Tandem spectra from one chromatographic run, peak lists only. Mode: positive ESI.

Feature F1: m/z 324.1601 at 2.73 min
272.1305 [100]
200.1488 [24]
213.0850 [24]
141.0992 [14]
255.1053 [13]
213.1144 [11]
233.1321 [10]
110.0671 [10]
254.1238 [10]
195.0774 [9]
129.0981 [9]
212.0990 [9]
271.1481 [8]
273.1274 [8]
227.1094 [8]
183.1218 [7]
267.0933 [6]
84.0771 [6]
199.1062 [5]
244.1353 [5]
210.0866 [5]
85.0861 [5]
288.1553 [5]
111.0723 [5]
120.0796 [5]
126.0903 [5]
231.1189 [5]
82.0293 [4]

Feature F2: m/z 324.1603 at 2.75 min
272.1344 [100]
200.1476 [15]
273.1348 [15]
213.0811 [11]
183.1479 [11]
255.1060 [10]
244.1384 [9]
227.1061 [9]
271.1478 [8]
120.0792 [8]
229.1506 [7]
114.1017 [7]
112.0856 [7]
178.0936 [6]
214.0842 [5]
110.0720 [4]
210.0965 [4]
183.1223 [4]
175.1173 [4]
129.1009 [4]
245.1435 [4]
185.0981 [4]
274.1461 [4]
166.0921 [3]
288.1943 [3]
180.0717 [3]
141.0982 [3]
112.0559 [3]

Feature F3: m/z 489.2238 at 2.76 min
318.1264 [100]
203.0992 [59]
171.0724 [19]
231.0953 [17]
262.1374 [14]
373.1729 [13]
140.0694 [12]
245.0784 [12]
143.0778 [12]
129.0972 [11]
189.0828 [10]
319.1264 [10]
229.1529 [10]
84.0438 [10]
168.0629 [9]
159.0803 [9]
187.0667 [8]
227.0657 [7]
390.1842 [7]
320.1289 [7]
372.1944 [6]
224.0930 [6]
346.1296 [5]
159.1081 [5]
85.0496 [5]
285.1551 [5]
487.2602 [5]
215.1376 [5]

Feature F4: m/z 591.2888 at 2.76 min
332.1429 [100]
223.1531 [35]
591.2899 [23]
333.1507 [18]
251.1486 [16]
235.0893 [10]
110.0691 [9]
361.1984 [8]
371.1565 [8]
187.1039 [7]
582.3071 [7]
242.1091 [7]
379.2037 [6]
157.0929 [6]
173.1257 [6]
314.1287 [6]
424.7148 [6]
227.1018 [6]
474.2548 [5]
226.1161 [5]
228.1133 [5]
313.1103 [5]
199.1049 [5]
383.1544 [5]
343.1570 [5]
431.2225 [5]
136.0606 [4]
185.0910 [4]

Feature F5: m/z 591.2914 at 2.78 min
332.1433 [100]
591.2921 [32]
185.0902 [21]
223.1542 [17]
251.1486 [17]
333.1454 [16]
235.0898 [16]
582.2872 [6]
187.1064 [6]
110.0713 [5]
379.2091 [5]
314.1369 [5]
361.2032 [5]
148.0614 [4]
334.1429 [4]
431.2192 [4]
157.0917 [4]
583.2717 [4]
203.1035 [3]
424.7198 [3]
138.0632 [3]
472.2379 [3]
475.2514 [2]
186.0969 [2]
501.2253 [2]
460.2567 [2]
230.1121 [2]
242.1542 [2]

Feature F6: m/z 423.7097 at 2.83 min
419.1697 [100]
201.0840 [42]
272.1299 [32]
200.1015 [30]
420.1704 [29]
183.1496 [26]
355.1683 [20]
327.1747 [17]
129.0985 [17]
101.0681 [17]
110.0701 [16]
218.1056 [15]
136.0739 [14]
201.1227 [13]
178.0864 [12]
84.0449 [12]
421.1646 [12]
90.0528 [11]
210.0843 [10]
185.0870 [9]
186.1201 [9]
244.1647 [9]
209.0945 [8]
130.1069 [8]
373.1831 [8]
281.0458 [7]
104.0514 [7]
198.1188 [7]

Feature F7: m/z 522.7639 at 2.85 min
332.1414 [100]
235.0906 [39]
185.0903 [35]
242.1470 [26]
472.2365 [24]
157.0947 [21]
148.0574 [19]
314.1297 [18]
225.1199 [13]
373.1713 [11]
129.0993 [11]
86.0933 [11]
131.1153 [9]
240.1286 [9]
344.1439 [9]
333.1448 [8]
473.2408 [8]
296.1232 [8]
130.0474 [6]
84.0790 [6]
245.0723 [6]
431.2105 [6]
318.1235 [6]
243.1513 [6]
102.0525 [6]
217.0778 [6]
187.1041 [6]
239.1471 [5]

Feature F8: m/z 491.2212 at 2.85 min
229.1517 [100]
129.1022 [36]
182.0447 [23]
263.0719 [20]
127.0838 [20]
175.0887 [18]
230.1534 [11]
203.0815 [11]
202.0492 [10]
101.0718 [9]
241.0706 [9]
143.1184 [9]
148.0566 [9]
86.0955 [8]
212.1046 [8]
213.0856 [8]
187.1023 [8]
485.2647 [8]
104.0500 [8]
294.1083 [7]
259.0857 [7]
422.1984 [7]
130.1058 [7]
239.1457 [7]
171.0670 [7]
276.1517 [7]
237.1013 [6]
245.1342 [6]

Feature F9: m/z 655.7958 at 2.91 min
229.1527 [100]
175.0904 [22]
230.1564 [20]
203.0829 [13]
332.1313 [10]
256.0914 [10]
655.7863 [8]
148.0605 [8]
155.0810 [8]
485.2319 [7]
171.0713 [6]
127.0446 [6]
429.1911 [5]
198.1155 [5]
298.1133 [5]
173.0927 [5]
378.1959 [5]
127.0863 [4]
358.1771 [4]
341.1540 [4]
376.1151 [4]
197.1232 [4]
581.7843 [4]
204.0903 [4]
626.3300 [4]
483.2312 [4]
541.2159 [4]
642.4109 [4]

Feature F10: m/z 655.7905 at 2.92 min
229.1526 [100]
175.0881 [31]
203.0838 [27]
230.1553 [15]
332.1271 [9]
219.0995 [8]
127.0851 [8]
447.1519 [8]
655.7937 [8]
148.0569 [6]
376.1861 [6]
532.2374 [6]
632.7715 [6]
485.2233 [5]
414.1953 [5]
482.2166 [5]
245.0843 [5]
495.1906 [5]
183.1464 [4]
448.1572 [4]
204.0826 [4]
221.0963 [4]
533.2565 [4]
450.8883 [4]
561.2585 [4]
177.0825 [4]
185.0954 [4]
377.1937 [4]

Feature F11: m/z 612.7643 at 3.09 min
442.2264 [100]
443.2306 [24]
217.1155 [21]
272.1607 [13]
129.1004 [11]
173.0835 [10]
173.1268 [10]
367.2033 [10]
133.0600 [10]
406.2078 [9]
243.1309 [9]
244.0942 [8]
229.1515 [8]
202.0509 [7]
127.0829 [7]
120.0675 [7]
215.1292 [7]
263.1407 [6]
219.0769 [6]
368.1996 [6]
273.1248 [6]
216.1253 [6]
218.1216 [6]
525.7784 [6]
451.2135 [5]
112.0487 [5]
217.0814 [5]
316.1106 [5]

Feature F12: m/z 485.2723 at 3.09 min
217.1151 [100]
129.0998 [54]
189.0877 [43]
244.1284 [39]
175.0866 [37]
240.1329 [35]
148.0523 [33]
272.1324 [32]
84.0429 [22]
406.2025 [22]
235.0885 [19]
201.1185 [19]
203.0815 [18]
127.0844 [17]
339.2039 [17]
218.1230 [17]
199.0741 [17]
102.0510 [16]
129.0631 [14]
245.0742 [13]
209.0938 [13]
442.2318 [13]
258.1388 [13]
468.2557 [13]
300.1507 [12]
357.2112 [11]
183.1504 [11]
143.1151 [10]

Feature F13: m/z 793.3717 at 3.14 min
331.1605 [100]
203.1004 [38]
428.2104 [34]
591.2690 [28]
411.1829 [22]
366.1656 [19]
793.3693 [18]
350.1396 [15]
225.1215 [14]
300.1548 [14]
301.1544 [14]
573.2731 [13]
229.1142 [12]
292.1323 [10]
463.2096 [10]
546.2454 [10]
435.2236 [9]
563.2824 [9]
447.2038 [9]
313.1474 [8]
340.1773 [8]
226.1199 [8]
181.0956 [8]
480.2402 [8]
171.0758 [8]
263.1412 [7]
332.1574 [7]
592.2865 [7]

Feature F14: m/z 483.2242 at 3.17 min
175.0876 [100]
127.0842 [85]
203.0822 [65]
129.1000 [64]
104.0514 [26]
406.2100 [22]
242.1822 [21]
261.0886 [20]
245.0766 [18]
233.0912 [15]
150.0556 [13]
278.1135 [12]
240.1319 [11]
176.0914 [11]
201.1215 [11]
376.1122 [10]
222.1208 [9]
370.2422 [9]
257.1576 [9]
217.0819 [9]
148.0580 [8]
177.0822 [8]
128.0891 [7]
358.1598 [7]
389.1798 [7]
235.0919 [7]
260.1053 [7]
239.1471 [7]

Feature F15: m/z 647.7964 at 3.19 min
229.1531 [100]
244.1248 [28]
230.1552 [21]
585.2501 [18]
145.0625 [9]
647.7889 [8]
229.1161 [8]
211.1386 [7]
645.3068 [7]
185.1677 [6]
284.1545 [6]
360.1988 [5]
387.2212 [5]
147.0730 [5]
369.1610 [5]
259.1389 [5]
573.2461 [5]
231.1006 [5]
259.0954 [5]
301.1395 [4]
213.1532 [4]
473.2324 [4]
173.0906 [4]
440.2396 [4]
402.1634 [4]
263.1279 [4]
231.1612 [4]
228.1764 [4]

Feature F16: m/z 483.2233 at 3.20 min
175.0882 [100]
127.0851 [89]
129.1012 [76]
203.0831 [42]
261.0865 [25]
406.2143 [22]
245.0764 [15]
278.1181 [14]
104.0511 [12]
201.1238 [11]
407.2119 [10]
86.0957 [10]
130.1043 [10]
240.1366 [9]
176.0925 [9]
242.1806 [9]
212.1375 [8]
101.0682 [8]
260.1073 [8]
258.1418 [7]
102.0554 [7]
358.1603 [7]
233.0966 [7]
155.0788 [7]
389.1860 [6]
150.0593 [6]
447.1473 [6]
239.1468 [6]

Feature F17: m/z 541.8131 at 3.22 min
244.1267 [100]
245.1291 [14]
147.0737 [11]
227.0992 [6]
530.2842 [6]
216.0996 [6]
279.0876 [5]
216.1272 [4]
440.2484 [3]
286.1324 [3]
229.1517 [3]
431.2207 [3]
130.0513 [2]
181.0576 [2]
246.1345 [2]
129.1001 [2]
353.2161 [2]
189.0806 [2]
228.1315 [2]
301.0689 [2]
512.2735 [2]
263.1335 [2]

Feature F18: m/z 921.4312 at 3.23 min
331.1599 [100]
591.2787 [54]
921.4355 [32]
478.1812 [29]
244.1297 [28]
332.1684 [25]
592.2712 [24]
546.2597 [20]
189.0902 [19]
565.2656 [18]
494.2169 [17]
643.3306 [17]
428.2081 [16]
217.1194 [16]
712.9207 [16]
157.0657 [15]
411.1960 [15]
574.2589 [15]
203.1394 [15]
483.2494 [14]
295.1133 [14]
485.2519 [14]
511.2693 [14]
868.5521 [14]
328.1992 [13]
396.1818 [13]
351.1682 [13]
429.1897 [13]

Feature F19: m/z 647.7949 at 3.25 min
229.1524 [100]
244.1264 [16]
230.1555 [14]
147.0755 [5]
256.0909 [5]
244.0892 [4]
440.2384 [4]
279.0950 [3]
231.1610 [3]
245.1249 [2]
511.2604 [2]
360.1970 [2]
118.0865 [2]
230.1170 [2]

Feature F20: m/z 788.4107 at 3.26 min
788.4142 [100]
675.3306 [10]
229.1540 [9]
269.1258 [9]
183.1479 [8]
286.1466 [8]
244.1297 [8]
751.0208 [7]
615.2944 [7]
553.2947 [7]
578.6340 [6]
471.2183 [6]
147.0780 [6]
571.2626 [6]
683.7266 [6]
692.3506 [6]
173.1259 [6]
228.0963 [6]
229.1107 [6]
312.1858 [6]
371.1617 [6]
407.2227 [6]
530.2432 [5]
262.1001 [5]
457.2607 [5]
185.0515 [5]
352.1133 [5]
260.1289 [5]

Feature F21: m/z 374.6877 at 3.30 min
244.1624 [100]
167.0806 [55]
185.0907 [34]
129.1009 [21]
233.0904 [17]
217.1332 [15]
147.1110 [14]
245.1267 [12]
245.1627 [9]
104.0513 [8]
120.0781 [8]
84.0771 [6]
226.1540 [6]
215.0786 [6]
188.0728 [5]
186.0922 [5]
168.0781 [5]
130.0818 [5]
84.0424 [5]
141.0992 [5]
110.0720 [4]
227.1321 [4]
101.1024 [4]
140.0649 [4]
218.1327 [4]
228.0936 [4]
264.1469 [4]
233.1652 [4]

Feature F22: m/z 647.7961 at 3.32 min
229.1527 [100]
244.1277 [36]
440.2482 [12]
230.1556 [12]
310.2088 [6]
233.1248 [6]
387.2217 [6]
566.7720 [5]
360.1919 [4]
143.1173 [4]
409.2769 [4]
127.0486 [3]
261.1252 [3]
256.0945 [3]
274.1028 [3]
104.0497 [3]
647.7939 [2]
171.1084 [2]
197.1270 [2]
476.1602 [2]

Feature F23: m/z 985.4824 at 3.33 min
985.4870 [100]
769.4104 [73]
770.4046 [32]
653.3186 [16]
635.3011 [11]
654.3132 [10]
428.2538 [9]
399.1913 [7]
501.2271 [7]
437.2401 [7]
771.4023 [6]
540.2261 [6]
324.1525 [6]
850.3755 [6]
653.4235 [6]
751.3925 [6]
228.1343 [6]
333.1794 [6]
968.4657 [6]
751.3439 [5]
204.0779 [5]
851.3721 [5]
851.4169 [5]
129.1075 [5]
314.1297 [5]
511.2627 [4]
438.2352 [4]
342.2556 [4]

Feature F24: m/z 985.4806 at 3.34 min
985.4823 [100]
769.4042 [57]
653.3146 [27]
770.4184 [16]
635.3004 [12]
771.4143 [10]
674.2914 [10]
967.4785 [9]
652.3294 [8]
324.1559 [8]
868.4100 [8]
522.2200 [8]
768.3347 [7]
655.3658 [7]
551.2755 [7]
315.1612 [6]
767.3432 [6]
437.2460 [6]
540.2256 [6]
634.3271 [5]
380.1175 [5]
479.2656 [5]
878.8856 [5]
652.4019 [5]
749.3456 [5]
327.1825 [5]
409.2349 [5]
288.1190 [5]

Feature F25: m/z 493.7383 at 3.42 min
263.1366 [100]
229.1524 [29]
264.1403 [21]
201.1220 [12]
203.0979 [9]
229.1180 [8]
217.0771 [8]
245.0735 [5]
181.0970 [5]
202.1244 [5]
209.0899 [4]
219.1300 [4]
227.1000 [3]
235.1416 [3]
324.1535 [3]
116.0695 [3]
189.0846 [3]
199.0683 [3]
102.0527 [3]
166.0850 [3]
217.1281 [3]
392.1836 [2]
185.0922 [2]
129.0991 [2]
337.1467 [2]
437.2390 [2]
86.0921 [2]
231.0878 [2]

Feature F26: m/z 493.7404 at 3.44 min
263.1367 [100]
229.1530 [24]
201.1212 [18]
264.1395 [15]
203.1006 [9]
229.1157 [8]
136.0744 [7]
245.0736 [7]
230.1573 [6]
209.0905 [4]
185.0891 [4]
140.0684 [4]
382.1843 [4]
84.0446 [4]
166.0837 [3]
231.0942 [3]
217.0774 [3]
227.1024 [3]
120.0794 [3]
374.1714 [3]
202.1277 [2]
213.1598 [2]
235.1391 [2]
346.1272 [2]
475.1609 [2]
204.1021 [2]
217.1307 [2]
246.0737 [2]

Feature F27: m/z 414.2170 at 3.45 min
120.0782 [100]
129.0989 [45]
267.1441 [26]
244.1257 [16]
331.1589 [12]
226.1153 [12]
263.1331 [10]
116.0672 [8]
313.1462 [6]
331.2306 [6]
217.0815 [6]
110.0701 [6]
295.1459 [5]
410.2432 [5]
207.1076 [5]
314.1527 [4]
209.0860 [4]
215.1334 [4]
235.1043 [4]
251.1458 [4]
122.0889 [4]
357.2027 [4]
103.0500 [4]
197.1617 [4]
121.0795 [4]
339.2007 [3]
181.0599 [3]
197.1206 [3]

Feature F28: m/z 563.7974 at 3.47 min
229.1538 [100]
213.1223 [47]
215.1379 [20]
263.1384 [16]
360.1939 [16]
242.1460 [16]
129.1000 [14]
230.1599 [12]
264.1367 [11]
197.1251 [9]
316.1295 [9]
266.1236 [9]
185.0838 [9]
245.1123 [8]
361.1875 [8]
183.0347 [7]
175.1023 [7]
247.1186 [7]
101.0729 [7]
182.0834 [7]
140.0743 [7]
251.1268 [6]
453.7084 [6]
203.1024 [6]
214.0958 [6]
547.3424 [6]
143.0759 [6]
151.0494 [6]

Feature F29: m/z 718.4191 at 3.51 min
244.1259 [100]
197.1244 [32]
169.1312 [25]
409.2718 [23]
504.2486 [17]
245.1309 [17]
213.1559 [16]
505.2508 [16]
229.1564 [15]
245.1088 [14]
310.2132 [11]
613.3365 [11]
408.1765 [10]
170.1346 [9]
204.0849 [8]
354.2144 [8]
612.8339 [8]
514.2828 [8]
260.1246 [7]
203.0773 [7]
214.1615 [7]
189.0867 [7]
381.2834 [6]
185.1652 [6]
296.1194 [6]
407.1950 [6]
418.1913 [6]
186.1247 [6]

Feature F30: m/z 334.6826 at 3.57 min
201.1224 [100]
212.1015 [66]
229.1526 [49]
156.1004 [41]
167.0802 [37]
184.1074 [37]
141.1008 [23]
86.0939 [22]
309.1451 [15]
195.0734 [15]
183.1487 [13]
202.1229 [10]
166.0842 [10]
267.1328 [9]
125.0681 [8]
239.1365 [8]
183.1140 [8]
310.1404 [8]
292.1318 [6]
113.0992 [6]
120.0773 [5]
185.0963 [5]
110.0177 [4]
249.1606 [4]
133.0589 [4]
263.1313 [4]
87.0525 [4]
110.0647 [4]

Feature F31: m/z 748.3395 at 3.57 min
415.2328 [100]
416.2334 [34]
183.1463 [32]
188.0664 [18]
256.0914 [16]
205.0936 [15]
244.1271 [14]
211.1436 [13]
547.2499 [9]
197.1257 [9]
475.1794 [9]
299.1770 [8]
185.1245 [8]
517.2368 [8]
328.2186 [7]
504.2361 [7]
185.1664 [6]
245.1143 [6]
646.2931 [6]
388.1419 [6]
214.1604 [6]
229.1563 [6]
562.2593 [5]
173.0874 [5]
447.2337 [5]
417.2413 [5]
215.1446 [5]
746.3860 [5]

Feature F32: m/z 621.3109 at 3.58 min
263.1387 [100]
245.0748 [48]
217.0798 [27]
400.1909 [17]
264.1393 [14]
102.0542 [13]
173.1254 [12]
246.0808 [11]
203.1022 [11]
339.2045 [10]
243.1747 [10]
86.0968 [10]
129.1032 [9]
318.1660 [9]
358.1701 [8]
486.2206 [7]
313.1541 [7]
262.1003 [7]
241.0949 [7]
240.0960 [6]
147.0734 [6]
257.0887 [6]
355.1577 [6]
476.2567 [6]
243.1254 [6]
437.1660 [6]
337.1548 [6]
589.3035 [6]

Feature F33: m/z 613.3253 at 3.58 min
217.1176 [100]
185.1607 [16]
173.0909 [13]
213.1583 [11]
318.1653 [10]
218.1187 [8]
183.1477 [7]
136.0755 [6]
298.1366 [6]
129.0994 [6]
263.1351 [6]
213.1216 [6]
342.2052 [6]
205.0955 [5]
212.1436 [5]
506.2585 [5]
86.0979 [5]
213.0802 [5]
399.1624 [5]
95.0460 [5]
216.0334 [5]
377.2092 [4]
482.2493 [4]
256.1571 [4]
312.1478 [4]
187.0727 [4]
199.0995 [4]
231.0964 [4]

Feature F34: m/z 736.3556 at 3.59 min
263.1365 [100]
736.3549 [89]
264.1377 [11]
641.3736 [10]
346.1198 [10]
231.0948 [9]
203.0978 [7]
475.1682 [6]
400.2008 [6]
588.2447 [4]
205.1138 [4]
265.1381 [3]
147.0739 [3]
621.3053 [3]
716.3104 [3]
734.3549 [3]
185.0932 [3]
727.8479 [3]
116.0695 [3]
382.1885 [3]
447.1778 [3]
621.8091 [3]
605.2840 [3]
245.0735 [2]
217.1427 [2]
591.7834 [2]
99.0788 [2]
159.0742 [2]

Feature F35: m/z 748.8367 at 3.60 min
415.2328 [100]
748.8263 [46]
416.2352 [40]
211.1417 [31]
205.0956 [27]
157.1341 [25]
517.2397 [22]
183.1456 [22]
300.1617 [20]
615.2992 [19]
244.1282 [17]
206.1010 [17]
746.3891 [16]
256.0938 [14]
299.1644 [12]
188.0696 [11]
274.1008 [11]
417.2355 [10]
528.2700 [9]
216.0958 [9]
647.2859 [9]
204.0823 [9]
429.2273 [8]
431.2247 [8]
605.2060 [8]
159.0920 [8]
389.1292 [8]
399.2219 [8]

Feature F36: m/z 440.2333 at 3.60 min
263.1361 [100]
197.1259 [55]
326.1716 [32]
136.0723 [23]
213.1197 [21]
120.0809 [18]
183.1450 [18]
229.1511 [16]
375.2037 [16]
389.2166 [15]
130.0499 [14]
129.0987 [14]
264.1413 [13]
310.1389 [13]
84.0795 [12]
244.1226 [12]
181.0953 [12]
148.0606 [11]
199.1275 [10]
116.0677 [10]
327.1716 [10]
166.0866 [10]
216.1056 [10]
169.1310 [9]
102.0513 [9]
215.1395 [9]
277.1484 [9]
238.1617 [8]

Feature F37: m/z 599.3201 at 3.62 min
185.1634 [100]
213.1578 [72]
219.1322 [48]
216.0960 [30]
324.1548 [28]
86.0950 [24]
173.0913 [21]
342.2001 [18]
429.2381 [14]
437.2411 [13]
186.1640 [13]
188.1010 [12]
227.0982 [11]
551.2743 [11]
199.0684 [11]
201.1238 [11]
333.1779 [10]
217.0923 [10]
214.1619 [9]
228.1307 [8]
147.0754 [7]
411.1850 [7]
311.1639 [7]
173.1291 [7]
243.1324 [7]
314.1681 [6]
316.1438 [6]
220.1361 [6]

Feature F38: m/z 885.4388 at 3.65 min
885.4366 [100]
389.1998 [46]
334.1734 [35]
463.2182 [26]
276.1156 [26]
258.1074 [26]
497.2326 [25]
610.3168 [21]
136.0701 [20]
221.0913 [19]
469.2465 [16]
582.3459 [15]
516.2746 [15]
739.3712 [14]
470.2541 [13]
147.0753 [12]
609.2838 [12]
335.1765 [12]
406.1932 [12]
585.3145 [12]
611.3252 [12]
883.4775 [11]
243.1401 [10]
579.2849 [9]
199.0806 [9]
277.1335 [9]
626.2252 [8]
129.0967 [8]

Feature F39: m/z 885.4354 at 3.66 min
885.4374 [100]
334.1733 [35]
497.2349 [28]
276.1173 [27]
610.3333 [26]
277.1517 [25]
147.0757 [24]
249.1547 [19]
463.2188 [19]
469.2484 [19]
389.2023 [18]
582.3200 [18]
258.1088 [16]
447.2577 [16]
739.3675 [15]
335.1761 [13]
390.2080 [12]
136.0744 [11]
611.3251 [11]
498.2414 [11]
244.1275 [10]
243.1320 [9]
470.2408 [8]
740.3840 [8]
464.2220 [8]
609.2841 [8]
395.2024 [8]
221.0871 [8]

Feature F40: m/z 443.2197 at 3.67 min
136.0744 [100]
334.1744 [81]
130.0483 [50]
277.1505 [42]
249.1592 [40]
147.0757 [32]
241.0767 [28]
193.0957 [27]
102.0528 [21]
243.1339 [17]
84.0428 [15]
129.0995 [12]
197.1191 [11]
86.0934 [11]
258.0988 [11]
242.0779 [11]
110.0728 [10]
85.0290 [9]
281.1187 [9]
137.0749 [9]
119.0886 [9]
229.1131 [8]
317.2275 [8]
226.1166 [8]
229.0979 [8]
132.1022 [8]
223.0682 [8]
275.1347 [8]

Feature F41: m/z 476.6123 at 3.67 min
230.1113 [100]
213.0835 [39]
86.0960 [23]
129.1030 [19]
115.0827 [15]
226.1165 [14]
226.0800 [13]
183.1463 [12]
133.0587 [12]
225.1214 [10]
231.1145 [9]
271.1060 [9]
227.1028 [8]
276.1306 [7]
181.0927 [7]
187.0997 [7]
217.1296 [7]
449.2482 [7]
120.0770 [7]
401.2022 [7]
428.7218 [6]
116.0752 [6]
243.1204 [6]
198.1200 [6]
299.1673 [6]
156.0709 [6]
186.1252 [6]
211.1014 [6]

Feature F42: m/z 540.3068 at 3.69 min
215.1366 [100]
200.1358 [68]
216.1410 [28]
228.1316 [23]
316.1859 [18]
201.1420 [17]
120.0790 [14]
409.2532 [14]
156.0743 [11]
171.1071 [11]
157.1316 [10]
185.0955 [10]
308.1915 [10]
523.2791 [9]
141.1008 [9]
288.1667 [9]
183.1436 [8]
537.3173 [8]
217.1450 [8]
137.0806 [8]
202.1454 [8]
155.0730 [8]
410.2343 [8]
130.0693 [8]
357.1781 [8]
217.1166 [8]
186.0979 [7]
217.0912 [7]

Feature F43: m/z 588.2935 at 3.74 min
263.1377 [100]
264.1403 [18]
136.0760 [12]
166.0828 [11]
279.1300 [10]
326.1678 [10]
378.1986 [9]
311.1390 [7]
261.1200 [6]
226.1543 [6]
374.1757 [6]
181.0920 [5]
266.1598 [5]
433.1701 [5]
110.0712 [5]
197.1254 [5]
215.1367 [4]
102.0517 [4]
327.1710 [4]
283.1414 [4]
244.1188 [4]
209.0886 [4]
265.1410 [3]
120.0805 [3]
379.2002 [3]
130.0566 [3]
588.2848 [3]
557.3193 [3]

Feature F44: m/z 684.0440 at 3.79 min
217.1161 [100]
218.1188 [15]
185.1620 [15]
213.1576 [13]
318.1601 [11]
327.1955 [7]
199.1017 [7]
528.2933 [5]
116.0712 [4]
263.1334 [3]
296.1615 [3]
212.1003 [3]
319.1592 [3]
274.1338 [2]
328.2013 [2]
312.1971 [2]
219.1202 [2]

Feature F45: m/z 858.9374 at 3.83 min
647.2505 [100]
858.9369 [86]
746.3107 [22]
648.2623 [20]
391.2336 [19]
475.2233 [15]
259.0913 [13]
500.1968 [11]
649.2540 [9]
277.1030 [8]
616.3422 [8]
855.4214 [8]
292.1614 [7]
115.0890 [7]
348.1437 [7]
550.1952 [7]
283.1119 [6]
751.0820 [6]
615.2745 [5]
213.1204 [5]
278.1052 [5]
857.4240 [5]
854.7123 [5]
353.1490 [5]
619.8134 [5]
230.1080 [5]
244.1323 [5]
234.1125 [5]

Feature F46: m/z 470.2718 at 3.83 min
229.1531 [100]
230.1559 [13]
115.0882 [8]
155.0829 [5]
467.2680 [5]
285.1343 [4]
183.1460 [4]
410.2461 [4]
243.1304 [3]
147.1185 [3]
294.1483 [3]
393.2202 [3]
211.1339 [3]
217.1284 [3]
221.1278 [3]
184.1510 [3]
271.0353 [3]
120.0739 [3]
440.2559 [3]
132.1024 [3]
263.1387 [3]
342.2004 [3]
468.2661 [3]
196.1626 [3]
258.0883 [2]
156.0826 [2]
166.0789 [2]
353.1807 [2]

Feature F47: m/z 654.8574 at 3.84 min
230.1133 [100]
231.1153 [44]
233.1479 [26]
229.1524 [21]
232.1134 [15]
244.1221 [10]
120.0790 [9]
292.1656 [9]
327.1335 [8]
136.0796 [7]
502.2621 [7]
230.1509 [7]
263.1353 [7]
330.1784 [7]
129.1000 [7]
213.0846 [6]
293.1643 [6]
243.1317 [6]
652.4047 [6]
328.1335 [6]
215.1329 [5]
173.1328 [5]
329.1729 [5]
394.2383 [5]
187.1436 [5]
486.2889 [5]
157.1282 [5]
203.1125 [5]

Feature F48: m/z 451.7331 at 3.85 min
229.1505 [100]
350.1325 [43]
120.0775 [42]
212.0988 [38]
332.1239 [16]
435.2121 [15]
447.1872 [15]
230.1105 [14]
221.0895 [11]
235.1054 [10]
237.1099 [10]
351.1350 [10]
230.1554 [9]
223.1471 [9]
359.1862 [9]
207.1130 [8]
115.0836 [7]
282.1330 [7]
431.1632 [7]
278.1516 [7]
208.1127 [7]
377.2139 [7]
97.0290 [7]
309.1469 [7]
395.2313 [7]
227.1040 [6]
249.1104 [6]
170.0598 [6]

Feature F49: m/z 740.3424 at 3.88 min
415.2345 [100]
205.0966 [41]
416.2365 [31]
211.1414 [22]
159.0919 [16]
188.0683 [14]
183.1476 [11]
740.3497 [10]
318.1764 [8]
638.2860 [6]
102.0568 [6]
462.2401 [6]
417.2313 [6]
274.0993 [5]
206.1023 [5]
187.1107 [5]
233.1482 [4]
263.1350 [4]
388.1268 [4]
581.7545 [4]
582.7440 [4]
604.2103 [4]
408.2430 [4]
546.2828 [4]
586.2001 [4]
428.2104 [4]
392.1940 [3]
547.2671 [3]

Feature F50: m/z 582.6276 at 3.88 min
263.1366 [100]
110.0702 [15]
166.0825 [13]
264.1386 [11]
136.0760 [9]
169.1314 [9]
244.1273 [7]
295.1394 [7]
84.0417 [6]
300.1551 [5]
215.1407 [5]
357.2082 [4]
186.1215 [4]
391.2306 [4]
116.0708 [4]
197.1235 [4]
226.1539 [4]
243.1273 [4]
526.2401 [4]
181.0931 [4]
217.0744 [4]
266.1624 [4]
356.2115 [4]
395.2007 [4]
208.1046 [4]
267.1453 [4]
120.0759 [4]
157.1226 [4]

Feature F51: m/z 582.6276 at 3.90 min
263.1353 [100]
264.1382 [25]
326.1675 [10]
209.0908 [9]
226.1545 [9]
129.1004 [9]
197.1261 [8]
120.0788 [8]
244.1285 [7]
136.0766 [6]
217.1294 [5]
245.1222 [5]
526.2472 [5]
230.1180 [5]
374.1660 [5]
266.1574 [5]
171.1139 [5]
166.0828 [4]
341.1909 [4]
130.0827 [4]
318.1791 [4]
471.2676 [4]
580.2880 [4]
243.1249 [4]
269.1234 [4]
471.2968 [3]
231.0973 [3]
227.1043 [3]

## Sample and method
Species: Mus musculus
Mass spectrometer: maXis
Preparation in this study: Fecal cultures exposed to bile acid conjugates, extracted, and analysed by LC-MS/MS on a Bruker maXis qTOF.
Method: LC-MS maXis
Dose: 5 uM
Treatment: Leu-conjugated bile acid
Material: fecal culture
Dataset: Fecul Cultures with Microbially Conjugated Bile Acids
